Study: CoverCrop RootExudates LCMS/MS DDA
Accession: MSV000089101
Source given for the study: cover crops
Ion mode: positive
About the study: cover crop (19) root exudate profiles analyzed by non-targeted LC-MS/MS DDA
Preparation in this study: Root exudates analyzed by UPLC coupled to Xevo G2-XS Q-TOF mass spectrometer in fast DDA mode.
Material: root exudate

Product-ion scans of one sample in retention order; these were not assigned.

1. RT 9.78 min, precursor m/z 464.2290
- VS (> 50 %): 89.059,168.102,227.199,377.233,401.170
- S (15–50 %): 150.073,189.042,223.094,240.195,258.052,259.093,277.118,297.085,300.829,303.113,321.195,336.196,345.206,366.264,369.170,383.785,399.215,407.241,420.294,423.928,423.970,442.230,442.248

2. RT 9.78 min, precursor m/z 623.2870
- VS (> 50 %): 210.088,266.180,319.221,348.811,506.818,609.352
- S (15–50 %): 111.079,122.073,129.096,191.141,283.924,311.115,341.125,369.197,415.796,417.171,436.168,451.129,486.934,498.972,506.997,539.286,566.133,579.242,582.434,582.960,611.517,614.657

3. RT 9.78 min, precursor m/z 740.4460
- VS (> 50 %): 740.453
- W (≤ 4 %): 133.085,140.068,177.118,268.147,385.311,422.081,430.050,435.152,447.306,461.448,534.240,536.298,550.316,570.274,577.363,577.772,594.766,596.941,613.837,620.577,640.940,649.776,658.875,681.323,694.216,707.045,710.831

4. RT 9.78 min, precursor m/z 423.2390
- VS (> 50 %): 383.195,383.209
- M (4–15 %): 133.088,145.068,147.067,154.035,180.888,181.069,185.015,201.070,217.085,218.153,219.055,235.135,268.210,270.227,281.141,283.845,307.212,317.270,327.137,336.196,341.997,364.188,364.212,382.217,382.227,423.242

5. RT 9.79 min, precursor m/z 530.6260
- VS (> 50 %): 304.960,313.118,363.164,364.078,367.162,408.931,454.437,508.276,508.287
- S (15–50 %): 71.092,149.093,260.091,275.161,282.286,292.114,303.052,315.181,323.222,362.967,366.146,384.166,397.194,449.045,450.142,471.213,471.237,502.272,514.319

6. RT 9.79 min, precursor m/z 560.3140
- VS (> 50 %): 209.117,227.159,287.160,308.233,359.297,385.182,386.975,392.139
- S (15–50 %): 82.943,103.042,127.951,132.100,139.109,207.068,221.115,224.130,251.166,285.133,292.181,292.204,327.141,363.218,388.216,416.195,461.303,518.284,521.283,542.369

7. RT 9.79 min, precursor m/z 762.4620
- VS (> 50 %): 762.464
- M (4–15 %): 71.085,74.101,177.109,221.144,322.257,342.021,415.193,478.278,498.138,519.113,524.216,593.249,617.834,633.338,657.345,704.202,716.149,726.334,745.304
- W (≤ 4 %): 345.099,521.962,754.488

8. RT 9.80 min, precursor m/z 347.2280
- VS (> 50 %): 289.224
- S (15–50 %): 67.052,77.025,94.066,107.085,110.008,129.068,170.988,179.143,229.976,249.098,261.201,265.147,270.146,306.256,329.225,330.323,347.228

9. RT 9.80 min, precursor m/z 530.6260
- VS (> 50 %): 485.966,508.279
- S (15–50 %): 97.023,99.993,107.964,121.096,132.986,211.149,233.080,243.095,260.173,296.165,304.130,306.202,315.129,342.246,348.220,367.131,373.155,420.170,450.050,468.360,487.369,490.284,490.850,504.021,512.388,514.360

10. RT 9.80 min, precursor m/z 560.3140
- VS (> 50 %): 133.091,251.201,331.233,401.059,517.381,546.998
- S (15–50 %): 88.036,133.083,155.107,170.993,177.109,231.051,248.144,249.105,252.756,260.879,281.134,291.934,301.169,325.142,395.782,402.215,457.965,460.290,474.190,522.238,533.020,550.940

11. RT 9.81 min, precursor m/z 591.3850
- VS (> 50 %): 591.383
- S (15–50 %): 89.063,154.048,195.098,298.088,310.213,342.894,352.272,508.318,509.248,509.267,543.203,550.324
- M (4–15 %): 83.085,125.043,165.094,173.140,261.122,291.195,342.905,462.195,464.980,486.310,503.304,511.276,516.257,549.260,563.863

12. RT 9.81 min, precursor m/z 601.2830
- VS (> 50 %): 210.088,210.095,424.211,435.092,529.826,566.378
- S (15–50 %): 110.035,144.065,147.123,183.123,202.122,211.037,211.082,214.092,214.112,258.180,288.108,296.772,296.869,323.251,358.157,447.189,455.244,493.150,501.248,511.391,539.117,596.355

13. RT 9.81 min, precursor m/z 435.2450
- VS (> 50 %): 175.117,261.148,378.235
- S (15–50 %): 117.055,120.025,140.144,169.063,180.040,215.015,219.142,221.193,241.198,263.171,277.199,278.122,279.170,315.139,319.188,329.920,347.256,351.264,352.983,355.292,395.189,405.223,413.751,417.104,419.319

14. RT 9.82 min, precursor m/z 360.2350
- VS (> 50 %): 261.153,261.167
- S (15–50 %): 108.081,179.082,262.163,319.211
- M (4–15 %): 98.097,98.104,99.101,109.087,111.005,135.076,162.053,162.060,163.062,176.141,178.094,215.045,222.104,235.178,249.009,260.985,268.294,268.311,278.199,320.219,325.224,342.322

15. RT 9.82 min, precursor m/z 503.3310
- VS (> 50 %): 377.125,462.216,463.287
- S (15–50 %): 89.062,93.073,147.020,149.134,162.937,164.939,216.063,233.113,244.971,249.144,252.108,259.168,265.181,267.149,277.112,333.107,350.180,361.229,380.115,380.132,381.124,427.061,444.187,463.243,465.240

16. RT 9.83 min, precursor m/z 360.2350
- VS (> 50 %): 108.081,261.159,261.169
- S (15–50 %): 98.097,108.087,178.098,179.082,275.174,278.194,319.204,319.216,319.229,319.247,320.224
- M (4–15 %): 79.056,105.065,121.103,124.076,162.060,168.061,179.069,187.016,213.168,233.206,237.164,257.976,262.153,262.168

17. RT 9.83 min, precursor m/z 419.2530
- VS (> 50 %): 207.144,303.136,361.279,383.256
- S (15–50 %): 118.959,138.091,141.092,164.107,178.965,193.085,193.145,193.161,207.099,235.093,235.124,255.162,265.092,267.178,273.215,279.152,281.200,289.210,292.938,305.202,307.202,319.114,335.222,337.183

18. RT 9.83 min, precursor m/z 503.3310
- VS (> 50 %): 138.094,167.113,245.134,373.950
- S (15–50 %): 123.082,161.106,162.017,211.054,228.973,233.117,292.119,297.148,301.176,325.280,389.250,399.246,407.157,411.938,443.216,453.248,463.306

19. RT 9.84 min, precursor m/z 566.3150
- VS (> 50 %): 302.160,526.341
- S (15–50 %): 163.118,169.100,187.789,203.143,210.125,260.115,260.128,260.892,263.147,265.165,301.077,381.792,393.291,397.214,418.150,428.889,436.238,466.267,507.099,525.333,526.187,529.360,530.393,531.408,550.821,559.093

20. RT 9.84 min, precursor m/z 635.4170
- VS (> 50 %): 503.281,511.254
- S (15–50 %): 205.140,212.102,218.095,236.162,265.114,269.029,385.208,387.152,389.984,418.105,430.188,434.065,459.292,464.191,518.190,537.364,566.324,580.327,590.912,591.358,595.349,604.824,607.368,615.339,618.323,620.344

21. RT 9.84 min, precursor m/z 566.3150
- VS (> 50 %): 135.081,162.147,259.114,259.123,260.119,304.169,442.802
- S (15–50 %): 81.070,109.078,121.062,137.095,145.107,180.899,182.083,197.094,246.112,306.106,339.004,425.134,443.807,450.222,460.963,476.792,481.062,510.292,521.252,525.040,529.427

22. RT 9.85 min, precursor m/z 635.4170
- VS (> 50 %): 133.091,241.114,321.243,379.823,387.139,402.316,403.220,593.299,615.968,618.286,622.275
- S (15–50 %): 209.060,243.168,308.910,358.182,382.232,410.126,426.188,432.127,459.158,486.351,539.989,558.163,577.394,586.505,604.345

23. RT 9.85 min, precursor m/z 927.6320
- VS (> 50 %): 927.628
- M (4–15 %): 731.718
- W (≤ 4 %): 350.090,369.170,371.218,388.131,571.821,707.258,833.292,835.751

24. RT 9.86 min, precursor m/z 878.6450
- VS (> 50 %): 878.654
- S (15–50 %): 117.089,175.134,175.144,233.178,234.184
- M (4–15 %): 99.078,117.077,117.098,133.090,159.145,291.232,292.243,294.184,407.299,465.343,485.306,513.358,514.184,618.963,630.740,722.180,748.438,778.907,797.915,835.621,838.913,862.637

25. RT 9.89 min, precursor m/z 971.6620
- VS (> 50 %): 971.650
- M (4–15 %): 839.591
- W (≤ 4 %): 175.132,520.124,553.174,553.259,611.303,632.858,660.086,674.223,699.060,704.180,769.401,798.426,810.044,840.402,882.579,891.135,926.862,930.557,953.941

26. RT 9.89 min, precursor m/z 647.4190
- VS (> 50 %): 186.107,287.167,360.221,590.345,620.033
- S (15–50 %): 169.066,234.184,332.868,370.816,423.278,442.288,461.140,503.296,556.318,561.121,563.171,573.015,580.250,607.281,611.264,641.961

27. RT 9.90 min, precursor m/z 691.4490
- VS (> 50 %): 691.453
- M (4–15 %): 133.089,325.220
- W (≤ 4 %): 98.101,125.032,143.124,175.100,217.154,261.142,328.925,357.098,371.178,389.289,403.164,403.192,454.789,489.289,508.098,512.767,551.500,552.193,560.318,571.782,573.728,577.738,634.338,649.392,662.445

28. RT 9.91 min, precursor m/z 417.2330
- VS (> 50 %): 109.069,123.044,210.086,261.153,262.158,282.063,283.137,299.174,301.184,331.161,371.005,376.183,399.245
- S (15–50 %): 138.121,147.080,163.070,204.988,205.116,221.079,235.134,248.893,256.105,262.145,279.150,318.181,339.225,377.100,377.187

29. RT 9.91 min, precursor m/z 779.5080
- VS (> 50 %): 779.511
- M (4–15 %): 575.823,738.357
- W (≤ 4 %): 187.107,233.173,265.101,319.220,338.199,365.180,378.273,406.254,412.330,423.197,450.685,458.789,461.297,485.461,500.824,513.696,521.438,644.973,649.254,651.347,680.384,695.204,743.405,747.052,771.009

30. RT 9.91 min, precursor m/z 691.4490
- VS (> 50 %): 649.133,649.435
- S (15–50 %): 103.042,117.093,208.933,263.157,293.140,319.225,327.259,384.236,437.215,476.732,528.314,563.165,584.770,588.822,629.799,647.234,651.022,651.352,655.304,681.440

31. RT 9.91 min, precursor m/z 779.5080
- VS (> 50 %): 779.505
- W (≤ 4 %): 117.088,274.178,292.939,313.180,326.145,367.271,383.172,446.282,452.388,457.344,471.296,495.187,556.921,601.249,612.798,626.294,635.945,655.337,665.075,697.297,698.215,733.128,736.237,740.040,745.461,762.450,765.243

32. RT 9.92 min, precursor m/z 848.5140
- VS (> 50 %): 848.518
- S (15–50 %): 133.093,225.133,831.480
- M (4–15 %): 105.071,131.073,177.106,217.171,265.166,268.144,269.134,309.204,311.166,319.219,329.188,341.212,371.201,373.219,387.146,397.223,417.234,442.291,510.466,543.032,813.435,818.430,831.526,832.510

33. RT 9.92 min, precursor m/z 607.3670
- VS (> 50 %): 541.859
- S (15–50 %): 175.138,176.087,185.137,205.928,225.886,281.037,319.229,326.160,337.224,338.883,343.083,345.126,353.212,389.167,425.023,452.085,479.185,483.213,489.236,523.256,540.262,548.791,550.271,564.162,566.961,585.358,595.957

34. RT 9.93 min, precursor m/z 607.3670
- VS (> 50 %): 99.052,279.934,292.121,400.181,407.176,408.211,465.155,517.212,567.261,575.990
- S (15–50 %): 129.012,175.135,184.167,225.013,226.141,291.119,301.081,315.116,365.040,376.212,388.071,468.267,477.250

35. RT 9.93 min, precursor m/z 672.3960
- VS (> 50 %): 105.074,133.088,225.128,269.159,378.216,447.276,551.316,551.336
- S (15–50 %): 89.057,89.062,105.082,131.074,131.087,133.100,165.099,226.129,229.053,235.129,265.162,265.176,313.184,373.221,374.228,476.255,615.259,655.399,655.426
- M (4–15 %): 355.125

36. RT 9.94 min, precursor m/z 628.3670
- VS (> 50 %): 89.058,105.069,225.136,227.197,254.155,315.174,371.169,373.217,403.232,403.251,445.691,508.318,587.339,612.374
- S (15–50 %): 89.048,133.089,165.103,204.984,209.121,269.172,292.233,359.211,429.130,443.230,448.823,507.301,569.269,598.436

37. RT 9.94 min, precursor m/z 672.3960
- VS (> 50 %): 269.163,551.317
- S (15–50 %): 105.074,121.062,131.086,133.087,133.094,175.098,177.114,211.141,221.138,225.132,227.201,228.205,251.148,359.220,373.223,447.254,447.276,552.323,655.390
- M (4–15 %): 133.080,181.104,241.224,354.221,385.230,396.159,591.373

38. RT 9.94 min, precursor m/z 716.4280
- VS (> 50 %): 133.086,225.126,595.350
- S (15–50 %): 89.057,89.062,105.068,105.075,121.067,133.095,177.113,177.122,237.125,251.148,269.149,269.158,295.180,309.208,373.228,417.244,596.341,596.366,699.401,699.418,700.423
- M (4–15 %): 270.167,295.169,313.182,508.305

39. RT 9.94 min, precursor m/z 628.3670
- VS (> 50 %): 105.071,253.152,323.197,403.223,445.242,507.290
- S (15–50 %): 89.067,105.078,131.071,137.135,157.123,166.098,183.125,237.146,251.148,265.170,295.118,319.217,340.167,369.167,373.225,431.231,454.294,505.031,519.290,568.397,585.884,587.303

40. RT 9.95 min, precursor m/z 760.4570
- VS (> 50 %): 133.088,639.369,760.464
- S (15–50 %): 89.063,101.061,105.071,177.111,177.118,225.128,251.140,313.176,373.223,397.243,463.290,639.393,743.427,743.459,744.420
- M (4–15 %): 117.092,131.077,221.143,226.137,255.156,279.171,388.151,445.260,551.340,744.444

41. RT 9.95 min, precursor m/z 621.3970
- VS (> 50 %): 273.120,534.371,592.313
- S (15–50 %): 173.135,200.071,237.119,240.030,245.072,295.111,296.055,301.086,305.108,309.229,322.172,332.914,337.725,339.194,348.182,369.043,403.652,425.232,425.836,442.258,545.348,553.294,577.363,592.236,592.338

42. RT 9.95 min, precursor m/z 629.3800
- VS (> 50 %): 133.087,570.320
- S (15–50 %): 89.063,89.068,133.093,156.049,205.084,211.139,225.134,241.217,273.246,317.118,336.070,374.298,401.145,431.205,436.165,479.275,503.229,505.027,508.433,513.762,527.260,535.191,562.313,568.233,580.928,589.133

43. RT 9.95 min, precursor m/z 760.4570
- VS (> 50 %): 133.089,177.112,373.221,639.377,760.459
- S (15–50 %): 131.072,133.083,177.119,221.142,225.130,251.148,269.154,309.192,374.224,464.280,640.372,743.433,744.436
- M (4–15 %): 89.061,105.068,255.165,313.185,402.236,417.243,447.273,551.338,595.352,645.591

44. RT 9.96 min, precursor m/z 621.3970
- VS (> 50 %): 133.084,136.927,139.075,194.153,209.081,258.326,273.033,279.018,281.170,292.104,335.235,364.155,371.172,394.927,432.144,467.223,493.256,514.746,562.314,575.251,579.328,590.307,593.326,604.245

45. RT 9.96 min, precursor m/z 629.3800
- VS (> 50 %): 192.112,319.182
- S (15–50 %): 130.043,133.080,135.102,155.185,160.069,174.026,177.110,210.955,227.190,235.132,281.888,301.079,335.224,371.173,423.227,439.128,467.251,545.299,547.407,548.963,572.725,589.115,589.270,589.307,595.164,611.406

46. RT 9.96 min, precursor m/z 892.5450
- VS (> 50 %): 892.547
- S (15–50 %): 133.088,875.537
- M (4–15 %): 177.109,177.120,225.130,298.178,309.189,373.214,771.459,818.419,875.506,876.528,876.551
- W (≤ 4 %): 134.088,147.081,165.093,182.071,225.141,265.169,267.134,459.276,526.251,668.385,682.409,790.343,809.449,833.313

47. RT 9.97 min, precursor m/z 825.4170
- VS (> 50 %): 825.420
- M (4–15 %): 289.150,430.132,801.529
- W (≤ 4 %): 294.839,353.119,446.271,450.991,511.924,666.670,788.810

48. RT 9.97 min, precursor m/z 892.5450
- VS (> 50 %): 892.547
- S (15–50 %): 133.088,373.219,875.519,876.516
- M (4–15 %): 221.143,225.132,771.451,876.545
- W (≤ 4 %): 101.061,106.074,175.104,177.111,177.118,225.150,265.174,269.157,309.198,353.222,397.248,397.258,485.283,577.364,614.404,657.870,772.455,874.758,877.519

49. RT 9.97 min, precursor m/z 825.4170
- VS (> 50 %): 825.411
- M (4–15 %): 121.065,279.160,339.159,348.299,365.186,392.373,424.272,459.255,497.998,516.157,528.233,648.004,651.897,746.224,746.304,789.426,808.479,810.160

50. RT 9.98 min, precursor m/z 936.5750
- VS (> 50 %): 936.570
- S (15–50 %): 919.544
- M (4–15 %): 373.214,815.474,920.534,920.566
- W (≤ 4 %): 89.056,133.086,133.097,177.113,209.125,225.131,225.142,251.144,265.176,295.162,309.186,325.859,330.196,353.204,375.212,450.077,481.587,505.282,523.255,700.433,721.518,845.214

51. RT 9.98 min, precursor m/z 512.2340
- VS (> 50 %): 105.065,133.091,177.107
- S (15–50 %): 73.917,105.074,133.080,171.080,177.167,195.109,232.011,233.069,235.095,252.779,324.324,340.891,341.140,342.062,343.221,384.176,403.229,411.197,413.806,429.238,435.242,454.202,471.238,476.301,490.246
